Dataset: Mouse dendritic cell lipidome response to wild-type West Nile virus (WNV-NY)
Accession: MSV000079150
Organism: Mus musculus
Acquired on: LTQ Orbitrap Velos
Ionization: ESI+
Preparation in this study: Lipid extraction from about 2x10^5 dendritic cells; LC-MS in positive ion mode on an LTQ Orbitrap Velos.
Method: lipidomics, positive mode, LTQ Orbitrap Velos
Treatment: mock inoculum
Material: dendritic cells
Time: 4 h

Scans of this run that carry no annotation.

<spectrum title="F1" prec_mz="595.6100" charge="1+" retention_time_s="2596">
<masses>311.2953 312.3194 310.3097 285.2758 284.2708 286.3035 539.3201 353.1258 577.6793 571.5645</masses>
<heights>999 639 495 439 399 188 164 105 91 48</heights>
</spectrum>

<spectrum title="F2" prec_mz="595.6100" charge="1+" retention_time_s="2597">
<masses>311.2721 312.2812 310.2870 285.2846 284.2627 286.2683 539.3219 353.1620 577.6315 540.3269 586.7354 578.5154</masses>
<heights>999 727 495 397 360 197 190 100 93 63 54 34</heights>
</spectrum>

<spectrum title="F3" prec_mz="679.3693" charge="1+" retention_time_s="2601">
<masses>619.3259 621.3407 662.5292 660.8824 577.8250 395.7028 623.3713 617.5352 193.0685 633.7822 381.4503 670.6255 358.2333 491.3442 647.2404 616.3943 473.1965 461.0748 486.4739 213.0971 570.3792 415.1736 355.1539 555.2465</masses>
<heights>999 871 828 814 612 548 484 448 435 386 361 342 337 323 312 308 275 267 222 208 194 176 158 144</heights>
</spectrum>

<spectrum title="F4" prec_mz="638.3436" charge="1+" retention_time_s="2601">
<masses>582.2500 526.1865 581.2470 393.0894 525.1828 394.0943</masses>
<heights>999 285 156 93 89 77</heights>
</spectrum>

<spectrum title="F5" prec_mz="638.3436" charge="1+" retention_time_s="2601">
<masses>582.2656 621.2844 581.2657 583.2901 526.2100</masses>
<heights>999 398 157 42 30</heights>
</spectrum>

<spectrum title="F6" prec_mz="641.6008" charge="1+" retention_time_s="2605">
<masses>624.4740 585.3000 623.4806 625.4885 434.2481 283.3445 579.2022 331.2498 550.4852 465.2162 596.9534 340.0331 584.3213 310.2220 586.4838 520.1317 360.4154 452.2462 612.2756 316.1828 353.2523 435.2052 371.0247 325.2751 443.0700 429.2877 333.1391 267.2725</masses>
<heights>999 753 652 262 255 239 229 197 189 170 157 153 148 141 138 136 132 117 107 106 102 102 101 96 95 95 93 88</heights>
</spectrum>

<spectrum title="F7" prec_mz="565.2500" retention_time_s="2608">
<masses>509.1642 335.1281 271.1607 453.1324 282.2810 279.0811 309.2521 281.2667 509.8187 241.1243 547.4893 215.1651</masses>
<heights>999 176 108 67 62 59 48 46 45 44 44 31</heights>
</spectrum>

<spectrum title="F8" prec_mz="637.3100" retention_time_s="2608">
<masses>581.2472 525.1832 393.0893 637.3078 337.0259 469.1180</masses>
<heights>999 392 230 126 104 43</heights>
</spectrum>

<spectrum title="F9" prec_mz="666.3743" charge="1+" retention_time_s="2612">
<masses>621.3152 509.1893 565.2524 335.1797 279.1167 271.2079 453.1262 433.1580 223.0536</masses>
<heights>999 380 163 101 80 63 60 41 36</heights>
</spectrum>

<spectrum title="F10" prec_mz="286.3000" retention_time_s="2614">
<masses>286.3036 102.0922</masses>
<heights>999 8</heights>
</spectrum>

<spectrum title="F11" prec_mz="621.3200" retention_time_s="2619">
<masses>621.3150 509.1893 335.1796 271.2077 279.1166 433.1574 565.2522 453.1264 215.1447 223.0537 243.1768 213.1647 241.1969 159.0818 193.0427 377.0959</masses>
<heights>999 241 115 104 97 83 68 61 50 41 20 17 13 13 11 8</heights>
</spectrum>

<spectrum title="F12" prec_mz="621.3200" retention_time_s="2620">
<masses>565.2326 621.3272 509.1728 433.1068 335.1367 271.1987 241.1873 279.0883 453.1682 215.0705</masses>
<heights>999 499 394 197 170 116 63 57 51 44</heights>
</spectrum>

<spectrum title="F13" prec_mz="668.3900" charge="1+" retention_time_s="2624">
<masses>623.3216 511.1950 510.1912 434.1602 622.3194 454.1285 435.1622 455.1313 279.1168 280.1194 433.1562 354.1935 224.0572 223.0536 353.1887 272.2115 311.2972 195.0368 567.2562 241.0644 297.1279 215.1455 271.2059 281.1203 165.0320 509.1850 225.0572 453.1272</masses>
<heights>999 335 224 133 127 124 113 99 93 86 76 76 74 73 71 66 55 51 49 46 43 38 37 37 37 36 35 33</heights>
</spectrum>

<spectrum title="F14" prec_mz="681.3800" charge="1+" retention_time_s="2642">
<masses>622.3877 636.4024 663.5607 621.4827 311.1017 310.0303 624.8477 397.2574 620.5145 646.3049 635.4340 627.1597 617.0854 475.2976 557.5701 640.3745 628.4625 550.2791 639.4799 400.2466 195.2062 527.6171 291.1382 609.4932 414.2724 664.6409 375.0600 191.1285</masses>
<heights>999 906 472 405 249 247 204 185 157 151 136 131 126 118 104 99 98 89 86 85 83 82 79 69 67 66 64 63</heights>
</spectrum>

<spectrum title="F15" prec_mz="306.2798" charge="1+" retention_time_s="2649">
<masses>306.2792 250.0648 140.0200 209.1787</masses>
<heights>999 855 27 26</heights>
</spectrum>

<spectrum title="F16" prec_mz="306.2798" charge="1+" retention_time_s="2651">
<masses>289.2114 288.2939 250.0046 296.7820 194.1134 119.0200 271.0977 236.2914 96.0422 264.3057 265.0656 207.1933 164.0299 290.8029 173.9576 206.1391 246.2497 205.1008 177.1900 232.1584 109.0385 222.2483 224.1625</masses>
<heights>999 986 746 247 241 192 141 125 123 121 111 110 85 77 57 56 54 54 52 48 45 42 33</heights>
</spectrum>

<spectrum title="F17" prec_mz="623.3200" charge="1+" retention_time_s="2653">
<masses>623.3222 434.1606 435.1632 433.1575 147.1178 244.9993 378.0972 377.0941 148.1213 295.1119 296.1152 189.1656 321.0322 239.0485 223.0535 322.0356 566.2561 190.1685 379.0983 246.0021</masses>
<heights>999 232 135 117 35 28 24 23 18 18 15 13 12 11 9 9 9 9 8 8</heights>
</spectrum>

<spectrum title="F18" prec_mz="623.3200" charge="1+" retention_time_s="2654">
<masses>567.2692 434.1592 511.2067 417.1471 566.3052 433.1394 510.1929 435.1463 336.2236 272.1831 337.1895 271.1931 335.1529 361.0727 273.2149 377.0834 279.0611 454.2102 241.1839 455.0963 280.1228 242.1834 243.1792 378.1103 509.1870 352.2530 295.1500 216.2168</masses>
<heights>999 449 359 342 337 303 244 144 112 76 68 64 59 51 50 50 50 45 44 42 42 41 41 40 38 37 34 30</heights>
</spectrum>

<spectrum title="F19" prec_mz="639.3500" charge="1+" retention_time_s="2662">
<masses>583.2532 527.1892 395.0939 394.0941 331.1323 338.0282 526.1849 337.0265 339.0300 393.0903 582.2522 470.1237 147.1187 377.0884 471.1302 433.1516 148.1209 239.0507 333.7291 367.8530 448.9010 124.0521 462.3957 240.0553 122.0018 329.9580 129.1514</masses>
<heights>999 546 361 318 254 238 235 214 209 197 136 131 100 99 88 86 81 68 57 55 54 53 52 52 51 47 45</heights>
</spectrum>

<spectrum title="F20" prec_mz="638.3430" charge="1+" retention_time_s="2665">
<masses>582.2499 526.1865 581.2444 525.1837 393.0906 394.0926</masses>
<heights>999 280 129 88 74 53</heights>
</spectrum>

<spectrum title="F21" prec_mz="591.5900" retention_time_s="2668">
<masses>310.2660 282.2448 574.4763 573.5190</masses>
<heights>999 684 68 47</heights>
</spectrum>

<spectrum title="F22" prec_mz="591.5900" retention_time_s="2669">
<masses>310.2926 282.2494 574.4427 573.4263 282.8553 311.2907</masses>
<heights>999 529 62 45 34 33</heights>
</spectrum>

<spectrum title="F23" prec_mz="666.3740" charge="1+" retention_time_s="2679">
<masses>621.3149 509.1890 565.2520 335.1795 279.1167 271.2078 453.1257 433.1572</masses>
<heights>999 397 170 111 92 67 61 43</heights>
</spectrum>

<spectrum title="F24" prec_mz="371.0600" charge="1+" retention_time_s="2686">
<masses>298.2462 329.0179 352.2556 353.1931 297.2557 355.0213 299.2896 195.0093 259.2394 294.9544 311.0921 241.1820 147.0781 129.0528 334.2770 269.0592</masses>
<heights>999 989 708 442 296 240 239 232 178 85 75 67 54 36 35 33</heights>
</spectrum>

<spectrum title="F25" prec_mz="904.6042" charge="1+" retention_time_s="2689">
<masses>887.7272 817.2633 895.7426 781.6537 633.6870 580.5549 819.5431 886.7974 520.4847 575.6909 410.3062 531.0338 432.5223 890.4697 783.2291 844.6602 605.8535 703.6598 284.3172 776.0729 639.5507</masses>
<heights>999 406 191 148 136 128 125 106 103 88 87 87 84 72 69 68 59 57 54 42 37</heights>
</spectrum>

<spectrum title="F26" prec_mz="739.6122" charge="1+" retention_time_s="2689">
<masses>533.2851 683.3498 532.2810 549.2734 213.1272 682.3431 724.3962 546.3112 380.1976 263.8722 369.7458 128.9793 483.9608 106.9879 230.9288 509.1517 491.2116 277.9804 259.9777 612.8372 111.0407</masses>
<heights>999 328 307 231 196 142 95 94 90 86 83 80 79 77 76 75 74 72 71 70 66</heights>
</spectrum>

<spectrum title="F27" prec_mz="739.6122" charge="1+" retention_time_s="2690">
<masses>683.4043 533.4222 532.3348 549.3819 522.4241 684.4042 550.3842 730.8286 722.6488 521.6099 721.5673 723.7040 585.3939 534.4574 682.3091 627.2208 548.4117 679.6987 458.4049 681.4851 663.6262 655.3467 479.3861</masses>
<heights>999 613 326 217 165 98 75 74 69 66 66 61 58 56 55 54 53 49 47 37 34 32 30</heights>
</spectrum>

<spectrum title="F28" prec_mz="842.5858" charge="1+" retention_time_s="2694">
<masses>824.5342 807.6453 736.5236 663.5613 706.5985 622.3344 390.8083 785.2855 697.9091 812.8936 657.6042 808.2588 825.4644 642.2893 643.4396 602.6501 779.9490 788.7112 733.3915 534.2618 796.8949 564.8203 524.1404 723.3899 636.4622 606.4924 569.5056 573.9509</masses>
<heights>999 861 479 441 440 432 420 420 390 382 381 323 308 294 287 287 273 252 244 236 222 221 204 196 194 191 191 190</heights>
</spectrum>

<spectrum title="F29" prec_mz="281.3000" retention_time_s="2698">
<masses>264.3326 247.2126 246.2276 135.1721 263.2966 198.1824 212.2433 121.1428 165.0808 163.1442 150.0423 207.1195 221.2453 170.1840 107.1067 128.0890 125.0480 137.1435 177.1194 245.2586 226.1669</masses>
<heights>999 935 327 109 92 76 74 70 53 52 47 45 44 44 41 41 39 39 37 35 31</heights>
</spectrum>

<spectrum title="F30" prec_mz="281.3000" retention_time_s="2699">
<masses>265.2228 264.1839 247.2530 137.1723 135.1060 248.1927 224.2717 198.0748 181.2025 125.1503 166.1468 212.1978</masses>
<heights>999 829 545 85 78 56 49 48 42 40 34 33</heights>
</spectrum>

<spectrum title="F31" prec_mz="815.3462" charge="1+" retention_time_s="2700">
<masses>194.9957 755.6570 457.3051 741.5023 797.6230 798.6267</masses>
<heights>999 138 92 50 44 30</heights>
</spectrum>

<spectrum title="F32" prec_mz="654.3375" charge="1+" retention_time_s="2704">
<masses>311.2966 598.2271 190.0880 542.1646 637.2911 133.0865 411.5035 224.1502 581.1771 581.2387 366.3504</masses>
<heights>999 233 158 141 62 60 57 51 46 46 43</heights>
</spectrum>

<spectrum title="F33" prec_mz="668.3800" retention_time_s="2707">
<masses>623.3216 511.1948 510.1927 622.3184 567.2579 336.1829 280.1202 455.1339 272.2106 434.1589 279.1161 454.1301 337.1866 271.2070 509.1904 566.2566 335.1797</masses>
<heights>999 274 176 118 112 55 54 47 46 44 44 40 37 34 33 31 31</heights>
</spectrum>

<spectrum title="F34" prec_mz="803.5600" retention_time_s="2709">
<masses>219.1540 220.1637 413.3692 786.6023 785.5552 729.6506 221.2317 730.5715 562.1914 677.3499 203.1705 445.4162 426.3088 618.3295 616.5220 183.2326 544.4633 784.3940 745.5514 617.3531 506.3523 554.1117 204.2028 367.0185 623.3264 757.6041 794.1001 740.6486</masses>
<heights>999 846 715 473 200 197 171 160 124 118 112 58 50 49 46 41 39 39 39 38 38 37 37 35 34 34 34 33</heights>
</spectrum>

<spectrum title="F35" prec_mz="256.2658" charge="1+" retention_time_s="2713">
<masses>238.2606 224.1534 196.1106 138.9614 200.1937 197.1645 241.1941 117.1329 210.1822 128.1089 183.9514 116.0166 177.0292 179.1259 132.1700 154.0864 126.1048 212.2629 239.1227</masses>
<heights>999 499 326 309 308 277 259 245 234 212 199 195 166 164 129 128 116 111 94</heights>
</spectrum>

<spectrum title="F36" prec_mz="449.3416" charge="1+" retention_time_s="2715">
<masses>431.4336 432.2966 365.3593 393.1632 377.3884 403.4308 181.0884 181.9769 337.1731 430.4468 257.1155 182.9994 413.4219 433.2260 389.3319 334.3182 349.2728 179.0939 336.2218 157.1606 319.2255 390.8270 237.1785 325.3629 238.1640 434.9052 361.1630 239.2022</masses>
<heights>999 337 181 169 129 121 104 103 98 90 85 71 61 57 55 53 51 50 49 44 41 40 40 40 38 38 36 35</heights>
</spectrum>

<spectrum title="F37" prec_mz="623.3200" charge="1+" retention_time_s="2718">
<masses>623.3217 434.1604 435.1630 433.1572 147.1180 244.9993 378.0976 377.0930 148.1210 296.1144 295.1110 190.1683 379.1000 189.1656 322.0345 246.0033 566.2547 223.0538 321.0301 239.0477 352.1788</masses>
<heights>999 182 105 100 28 21 20 15 14 12 11 9 9 8 7 7 7 7 7 6 5</heights>
</spectrum>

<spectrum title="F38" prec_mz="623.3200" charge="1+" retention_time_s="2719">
<masses>567.2848 623.3179 434.1792 511.2029 566.3007 417.1851 433.1787 510.2299 435.1720 336.1607 272.1740 335.1018 337.1331 271.1657 280.0668 361.1477 377.0687 509.2065 454.2633 378.0796 279.0715 242.1907 241.1057 273.1790 216.1807 215.0903</masses>
<heights>999 791 459 343 308 296 242 205 133 90 80 75 65 60 50 48 46 46 45 43 41 41 40 38 36 33</heights>
</spectrum>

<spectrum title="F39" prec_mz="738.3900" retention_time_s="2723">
<masses>548.2778 682.3280 532.3832 549.3179 693.3866 681.5017 721.5994 720.7931 727.2559 651.5402 457.3701 679.2878 609.4598</masses>
<heights>999 726 461 98 97 68 60 43 43 43 37 34 32</heights>
</spectrum>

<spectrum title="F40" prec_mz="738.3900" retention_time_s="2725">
<masses>548.2433 682.3583 532.3293 651.4253 721.5164 617.9629 693.5518 678.7665 549.2568 709.6414 683.2236 455.0156 653.6515 720.7565</masses>
<heights>999 774 234 99 73 64 54 42 39 35 33 31 31 31</heights>
</spectrum>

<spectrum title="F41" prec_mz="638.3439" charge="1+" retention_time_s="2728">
<masses>582.2501 526.1881 581.2463 393.0893 525.1855 394.0927 337.0237</masses>
<heights>999 300 125 83 76 66 33</heights>
</spectrum>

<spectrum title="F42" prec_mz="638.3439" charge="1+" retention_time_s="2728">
<masses>582.3007 621.3148 581.2846 583.3257 526.2309</masses>
<heights>999 699 139 49 40</heights>
</spectrum>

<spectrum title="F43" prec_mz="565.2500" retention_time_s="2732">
<masses>509.2252 335.1813 271.1968 453.1480 279.1028 509.9445 215.0799 309.3767</masses>
<heights>999 160 112 78 55 47 40 33</heights>
</spectrum>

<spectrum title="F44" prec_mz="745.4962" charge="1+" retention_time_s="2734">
<masses>700.4703 644.3458 191.1133 588.2563 532.2982 410.2612 508.3410 219.2333 325.2428 163.1222 727.7582</masses>
<heights>999 972 658 344 341 219 99 62 55 37 31</heights>
</spectrum>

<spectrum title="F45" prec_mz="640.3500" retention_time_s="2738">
<masses>623.3443 584.2886 583.3098 434.2701 622.4438 543.1452 577.4761 512.0582 624.2302 605.6147 433.2908 621.6696 582.3296 296.3235 387.3352 585.5560 528.0730 581.4946 283.2527 632.4260</masses>
<heights>999 706 216 212 164 96 93 67 66 66 65 61 55 52 49 42 37 36 35 31</heights>
</spectrum>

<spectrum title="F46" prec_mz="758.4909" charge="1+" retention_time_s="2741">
<masses>281.0469 503.0938 184.0538 312.3103 520.1380 429.1096 741.7667 639.2833 740.4092 646.2438 447.3956 738.4972 632.1949 700.6774 736.4523 325.2828 589.9568 531.3599 219.1778 674.2781 326.2802 502.3324 702.1666 465.1817 341.1185 686.6652 693.2919 524.4635</masses>
<heights>999 981 708 672 556 497 441 418 375 343 319 301 275 246 244 223 221 220 206 194 190 182 181 170 169 151 147 146</heights>
</spectrum>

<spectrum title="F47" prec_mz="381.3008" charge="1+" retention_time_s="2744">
<masses>381.2962 363.2840 309.2877 327.3817 364.3743 323.3817 116.1396 325.3943 321.2068 335.2723 307.2775 195.1134 152.1473 225.2299 253.2646 269.1719 320.3473</masses>
<heights>999 553 76 63 45 44 39 34 33 26 26 25 20 19 19 19 18</heights>
</spectrum>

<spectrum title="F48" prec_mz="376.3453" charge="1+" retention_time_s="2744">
<masses>321.0308 244.9990 91.0550 320.1156 264.0520 175.0171 163.0163 223.0521 147.0213 239.0476 226.9883 263.0501 117.0108 159.0215 165.0326 151.0166 135.0220 319.1109 316.7907 135.1158 141.0139 103.9544 151.9402 224.7481 151.8722</masses>
<heights>999 436 372 293 180 148 125 119 119 107 107 106 92 91 81 63 53 50 42 39 38 38 37 37 34</heights>
</spectrum>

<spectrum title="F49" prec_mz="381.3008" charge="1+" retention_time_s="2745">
<masses>363.3818 327.4060 309.2956 345.4292 116.1208 325.3379 324.2299 364.2511 321.2368 293.1702 205.2118 339.0992 263.2773 323.3009 251.1515 137.0615 320.3165 183.2253 295.2551 317.2283 362.2427 81.1005 267.2353 97.1086 310.2812 139.1390 253.2961 95.0843</masses>
<heights>999 201 198 156 142 92 72 71 59 57 52 47 46 45 43 43 42 42 42 40 40 39 38 37 35 35 35 34</heights>
</spectrum>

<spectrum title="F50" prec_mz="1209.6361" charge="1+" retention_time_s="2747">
<masses>1080.4684 1024.4755 1062.6052 1006.5472 1023.8213 1118.3772 968.4222 1135.7417 1061.9298 1007.9137 900.5297 927.6396 918.6445 1025.6013 1089.9183 950.3439 1153.9440</masses>
<heights>999 528 198 172 112 89 88 82 67 63 59 57 42 41 36 35 32</heights>
</spectrum>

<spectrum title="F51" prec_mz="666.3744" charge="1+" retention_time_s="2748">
<masses>621.3148 509.1890 565.2520 335.1796 279.1163 271.2076 453.1262 433.1575 215.1447 223.0535</masses>
<heights>999 376 173 114 88 71 64 46 34 32</heights>
</spectrum>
